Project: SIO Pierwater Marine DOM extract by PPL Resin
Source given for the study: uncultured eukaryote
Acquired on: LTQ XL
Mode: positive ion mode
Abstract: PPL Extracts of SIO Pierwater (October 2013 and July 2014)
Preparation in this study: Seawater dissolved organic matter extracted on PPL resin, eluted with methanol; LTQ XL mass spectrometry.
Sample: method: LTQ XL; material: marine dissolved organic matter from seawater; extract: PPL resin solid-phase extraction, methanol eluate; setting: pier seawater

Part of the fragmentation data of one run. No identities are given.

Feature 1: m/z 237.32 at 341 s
205.1380 100
219.1618 76
177.1342 35
209.1831 27
195.1414 15
181.1829 11
163.1789 11
193.2417 10
220.1619 9
179.2024 8

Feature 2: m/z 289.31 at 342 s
257.1013 100
272.2041 91
271.2268 70
229.1707 59
258.1645 58
261.2706 35
230.1982 28
243.1647 24
245.2197 22
262.2836 22

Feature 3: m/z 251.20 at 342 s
219.1468 100
233.1005 92
191.1505 25
223.1810 22
234.2069 12
209.1841 11
205.1845 9
215.1547 9
177.1787 9
193.1783 8

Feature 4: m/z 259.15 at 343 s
242.2512 100
241.1884 90
227.2568 84
231.1367 80
199.0950 65
244.2128 48
213.1366 30
217.1378 26
146.1124 21
215.1229 18

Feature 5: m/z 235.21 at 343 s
203.1051 100
217.1539 84
86.0666 82
175.1770 44
207.2413 33
179.1800 20
193.1775 17
189.2273 15
161.1412 13
191.1675 10

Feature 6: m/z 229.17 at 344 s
197.0788 100
211.2619 74
201.2056 48
169.1718 34
183.0664 17
187.1808 17
193.1705 13
185.0850 12
173.1904 12
159.0750 9

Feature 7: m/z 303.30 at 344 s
271.2185 100
285.1584 54
275.2424 44
243.1580 40
286.1927 32
229.1056 29
272.2410 19
257.3237 17
244.0969 16
259.1311 13

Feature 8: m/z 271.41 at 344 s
239.0574 100
253.1403 97
243.0629 66
211.1503 52
254.2772 36
229.0971 32
240.1103 32
215.1141 22
212.1883 21
225.1551 21

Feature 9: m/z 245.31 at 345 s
213.1605 100
227.1926 89
217.0779 52
185.1220 34
228.1974 29
201.1017 21
199.1719 21
171.1263 15
203.1102 14
200.2434 12

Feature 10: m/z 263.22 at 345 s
231.1234 100
245.1561 95
203.1677 36
235.2300 19
219.1963 15
246.2057 12
217.1565 9
189.2437 9
221.1470 8
161.1387 8

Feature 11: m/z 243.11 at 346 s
215.2233 100
225.1066 83
211.0625 68
183.1395 46
201.1910 25
197.2103 23
226.1687 20
199.1208 17
187.1054 17
169.1477 16

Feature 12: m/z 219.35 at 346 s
201.2148 100
159.0496 76
191.1711 66
187.1418 65
203.1994 29
177.1461 26
145.1191 24
202.1937 19
204.0921 16
175.1500 15

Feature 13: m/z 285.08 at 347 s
253.1913 100
267.1652 91
225.0800 60
257.1560 41
211.2366 27
241.1525 23
268.3329 18
249.1868 16
270.0113 15
243.1265 15

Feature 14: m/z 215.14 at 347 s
183.0907 100
197.1263 77
173.2078 68
171.1528 56
159.1931 49
154.9807 41
169.2039 40
200.1360 28
172.1571 20
143.1739 18

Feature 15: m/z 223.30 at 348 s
191.1162 100
205.1993 98
163.1195 51
195.0800 48
177.2216 27
181.2292 20
206.1472 17
167.0078 14
208.1801 14
149.1921 14

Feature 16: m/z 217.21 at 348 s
189.0907 100
199.0838 49
157.0403 35
175.1974 31
185.1845 30
202.1532 22
159.0715 17
161.0719 15
173.1119 11
147.0909 11

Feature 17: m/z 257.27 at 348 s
225.1014 100
239.1576 64
229.1376 39
197.0993 37
211.1789 22
215.1006 19
242.1328 17
221.2470 15
240.1005 13
183.1454 11

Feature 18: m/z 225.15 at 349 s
197.1600 100
207.1819 74
193.0989 73
169.0220 31
210.1619 28
196.1059 23
165.1495 19
182.1458 17
178.9558 13
123.1092 10

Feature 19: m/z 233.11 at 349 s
201.0714 100
215.0851 80
205.2040 54
173.1260 45
191.1705 30
147.1132 26
189.1911 19
216.1999 15
159.1021 14
187.1920 13

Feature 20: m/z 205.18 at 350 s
177.1879 100
173.0450 90
187.0894 84
163.2046 58
145.0881 49
159.0038 45
161.0918 36
190.2257 31
134.9849 19
147.1829 17

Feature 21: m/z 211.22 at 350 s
183.1688 100
179.1444 95
193.1832 92
151.1160 51
155.1660 34
169.1653 31
196.1841 29
137.1301 25
167.0838 16
181.1916 14

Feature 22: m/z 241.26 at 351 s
209.1630 100
223.1541 66
213.1672 58
181.1317 32
199.1222 28
195.2290 22
224.2400 12
226.0562 11
96.1305 11
197.2218 10

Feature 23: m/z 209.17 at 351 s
177.1105 100
191.2371 94
181.1344 78
149.1383 58
167.1374 37
127.1203 33
194.1037 25
153.1921 17
165.1628 17
135.1599 16

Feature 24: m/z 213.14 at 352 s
185.1962 100
195.0789 71
181.1460 45
171.2228 39
153.1313 34
198.1438 31
183.0796 19
196.0625 12
197.0788 11
169.0477 10

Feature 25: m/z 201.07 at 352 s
173.2077 100
182.9820 40
159.1700 35
186.0378 27
169.0385 17
170.9660 15
155.1301 12
158.0569 10
102.0966 8
160.0124 7

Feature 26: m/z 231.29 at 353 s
199.1375 100
203.2049 84
213.1534 77
171.1732 47
189.1470 31
187.0344 24
214.2070 22
185.2341 22
188.0776 18
216.2261 14

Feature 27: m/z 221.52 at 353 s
203.2498 100
189.1191 79
161.1383 53
193.0985 49
190.0974 43
204.1919 40
179.1534 24
175.1363 23
177.1491 18
147.0631 18

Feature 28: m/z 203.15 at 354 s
175.1562 100
161.1115 48
171.1693 30
188.1075 25
160.0394 24
143.1870 23
147.0821 20
157.1983 16
159.1699 14
173.0636 13

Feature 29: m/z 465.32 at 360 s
433.2435 100
447.2385 59
405.1967 35
421.3006 26
391.3578 20
403.2723 11
389.3059 10
377.3152 8
437.2414 7
363.3669 7

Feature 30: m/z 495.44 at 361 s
463.2639 100
477.2779 53
435.2888 32
451.4637 28
421.3160 18
433.3265 11
459.2870 10
419.3505 9
407.2848 8
393.2737 7

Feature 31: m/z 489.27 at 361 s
457.2492 100
471.3796 55
445.3401 41
429.2885 22
470.7654 16
427.2505 16
453.3519 10
415.3633 9
413.3725 9
472.4495 8

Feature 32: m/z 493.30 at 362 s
461.2397 100
475.3165 53
433.2660 32
449.2981 28
419.3889 15
431.3425 12
405.3356 11
417.3230 7
457.2666 6
389.3539 6

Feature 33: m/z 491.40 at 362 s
459.2653 100
473.3034 71
447.3367 43
431.2072 30
429.3376 19
417.2774 17
403.3622 11
455.3500 8
387.3517 8
415.3638 8

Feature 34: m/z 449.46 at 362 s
417.2335 100
431.2545 77
405.2733 34
389.3392 31
387.3733 19
375.2789 18
418.3321 18
432.2536 12
413.3924 11
373.3103 10

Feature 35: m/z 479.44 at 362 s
447.2540 100
461.3117 64
419.2252 38
435.2174 35
405.3390 16
417.3085 15
391.3530 11
403.3830 7
375.3503 7
449.2682 7

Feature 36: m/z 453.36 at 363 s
435.3813 100
421.2533 92
409.2912 31
393.3690 30
422.3548 22
379.2271 19
436.3160 17
322.3495 16
365.2451 12
425.3488 12

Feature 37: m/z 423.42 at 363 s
391.3293 100
405.2254 66
406.2750 38
363.3257 35
392.3445 34
379.3410 26
349.2726 19
335.1672 15
380.3555 14
361.2454 13

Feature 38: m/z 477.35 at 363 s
445.2369 100
459.2704 74
433.3886 41
417.2101 27
403.3210 18
415.2606 17
389.2202 10
401.2812 10
449.3629 10
375.2943 9

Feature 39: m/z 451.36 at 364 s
419.2701 100
433.2640 64
391.2564 48
407.2888 33
420.3902 27
377.3393 21
389.2781 19
392.3021 14
434.4244 13
319.2428 10

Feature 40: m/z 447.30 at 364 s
415.2551 100
429.2774 94
403.2459 59
416.3049 42
387.2670 33
430.3203 30
359.3953 18
385.4620 18
373.3788 17
404.2566 17

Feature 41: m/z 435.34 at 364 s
403.1971 100
417.3028 71
391.3543 31
404.2234 26
418.3012 26
375.2227 22
361.2272 16
373.3900 12
392.3162 10
376.2754 10

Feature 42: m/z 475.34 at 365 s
457.3615 100
443.2630 59
431.2577 30
362.3986 25
415.3069 20
401.3291 13
458.4677 12
413.3893 10
439.2955 10
447.1895 8

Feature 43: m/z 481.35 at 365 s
449.2820 100
463.2945 56
421.2329 39
437.3204 27
407.3061 24
419.2590 14
393.1844 11
377.3505 9
451.2628 8
445.2617 7

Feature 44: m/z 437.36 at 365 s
405.1671 100
419.2289 68
406.2701 39
377.2771 37
420.2967 35
393.2347 27
363.2662 20
378.3490 17
394.2610 13
375.2977 11

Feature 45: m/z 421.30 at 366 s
389.2019 100
403.3449 73
404.3349 35
377.3334 34
390.2968 32
361.2931 30
393.1324 19
362.4124 18
378.3255 17
347.2766 16

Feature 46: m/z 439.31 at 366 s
407.1964 100
421.2511 67
379.1978 28
422.3761 26
408.2962 21
395.3040 21
365.2663 12
377.4317 10
380.2521 8
351.3372 7

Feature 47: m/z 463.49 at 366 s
431.2624 100
445.2416 67
419.2149 48
403.3625 28
389.2350 16
446.2493 14
432.3029 12
401.2697 12
375.1870 9
387.2157 9

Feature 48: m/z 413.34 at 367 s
381.2250 100
395.2454 73
353.1146 24
396.3375 21
301.1972 21
339.1987 17
369.2680 16
382.2547 14
377.1867 11
363.2766 9

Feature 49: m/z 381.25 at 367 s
349.2294 100
363.2045 67
321.1824 36
337.1587 21
307.2546 19
293.2505 11
335.2880 9
319.3497 8
353.3534 8
305.2581 7

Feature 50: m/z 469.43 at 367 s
437.2771 100
451.3104 64
409.2360 32
425.4226 21
395.2732 21
407.3160 13
433.2737 10
381.3198 7
452.4381 7
365.2423 7

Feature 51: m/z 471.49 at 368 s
439.2497 100
453.3058 60
411.3668 29
397.3161 27
427.4127 21
454.3205 16
435.3330 15
440.2834 14
343.2772 10
383.3707 10

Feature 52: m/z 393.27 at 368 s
361.2305 100
375.2032 61
333.2657 24
349.1885 24
319.2366 14
376.2904 13
362.3222 13
331.2343 8
305.2036 8
357.1377 7

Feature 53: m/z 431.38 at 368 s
399.2261 100
413.2840 74
387.2696 43
400.3326 31
414.3427 30
371.2348 24
372.2640 15
403.0387 14
357.2708 14
369.3201 13

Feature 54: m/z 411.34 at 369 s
379.2122 100
393.2796 67
351.1990 28
337.2081 15
367.2999 13
380.2615 10
394.2670 10
375.2996 9
349.2877 9
361.1962 8

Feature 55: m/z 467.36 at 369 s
435.2309 100
449.2671 78
407.3326 45
423.2361 28
393.3169 21
379.2367 12
405.2802 10
436.1909 10
421.3419 9
431.2890 8

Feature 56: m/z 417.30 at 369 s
385.2206 100
399.2476 73
373.3083 39
357.2395 20
400.3584 16
381.2542 15
355.3227 13
329.3429 11
343.2286 11
386.4156 10

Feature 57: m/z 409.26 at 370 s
377.2581 100
391.2076 69
349.2657 43
365.3635 21
392.3064 17
321.3385 16
335.2547 16
381.3619 14
359.2019 9
378.3079 8

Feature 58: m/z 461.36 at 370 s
429.2511 100
443.3029 74
430.3308 54
444.2868 48
417.2969 42
401.2570 20
402.2745 17
399.3680 17
418.3277 15
425.3442 13

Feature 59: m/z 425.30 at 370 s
393.2226 100
407.2844 67
365.1694 34
381.3698 17
351.2565 15
408.3271 11
375.2849 8
389.3008 7
379.1250 7
394.2971 7

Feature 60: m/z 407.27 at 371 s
375.2934 100
389.1841 71
390.2886 23
363.2632 23
347.2738 19
376.2413 17
333.2540 11
348.3357 11
345.2733 11
379.1768 10
